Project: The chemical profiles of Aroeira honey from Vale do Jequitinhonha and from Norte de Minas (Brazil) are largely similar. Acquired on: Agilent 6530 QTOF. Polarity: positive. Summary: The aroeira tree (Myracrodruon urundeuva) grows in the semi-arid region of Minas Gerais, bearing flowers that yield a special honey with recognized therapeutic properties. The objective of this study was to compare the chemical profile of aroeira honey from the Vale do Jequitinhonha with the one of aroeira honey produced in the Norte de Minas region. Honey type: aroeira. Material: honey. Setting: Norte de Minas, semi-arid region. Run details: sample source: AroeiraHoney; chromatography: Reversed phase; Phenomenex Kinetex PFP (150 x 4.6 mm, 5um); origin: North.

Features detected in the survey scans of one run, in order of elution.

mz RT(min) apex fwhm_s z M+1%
370.167 11.37 1.5e3 3 - -
388.160 11.38 3.8e3 7 - -
365.098 11.38 1.7e3 6 - -
389.158 11.38 1.5e3 5 - -
701.391 11.38 1.5e3 5 - -
480.161 11.38 1.5e3 4 - -
245.071 11.38 1.4e3 5 - -
349.096 11.39 4.0e3 50 - -
112.950 11.39 1.8e3 28 - -
244.937 11.39 1.8e3 31 - -
363.112 11.39 1.5e3 6 - -
348.121 11.39 1.5e3 9 - -
239.085 11.39 1.2e3 11 - -
302.991 11.40 3.4e3 4 - -
217.029 11.40 2.3e3 5 - -
190.997 11.40 2.2e3 5 - -
262.971 11.40 2.0e3 5 - -
313.172 11.40 1.4e3 4 - -
133.095 11.40 1.3e3 9 - -
211.059 11.40 1.3e3 4 - -
109.074 11.40 1.2e3 4 - -
339.108 11.40 1.2e3 2 - -
264.048 11.41 3.7e3 5 - -
108.052 11.41 3.3e3 5 - -
255.112 11.41 2.7e3 7 - -
427.098 11.41 2.3e3 7 - -
252.056 11.41 2.0e3 4 - -
372.163 11.41 1.9e3 8 - -
237.033 11.41 1.9e3 5 - -
363.107 11.41 1.7e3 5 - -
420.196 11.41 1.7e3 6 - -
109.060 11.41 1.7e3 5 - -
227.008 11.41 1.6e3 3 - -
194.992 11.41 1.5e3 2 - -
277.095 11.41 1.5e3 7 - -
369.057 11.41 1.4e3 12 - -
223.060 11.41 1.4e3 23 - -
223.020 11.41 1.3e3 5 - -
287.013 11.41 1.3e3 5 - -
399.073 11.41 1.2e3 3 - -
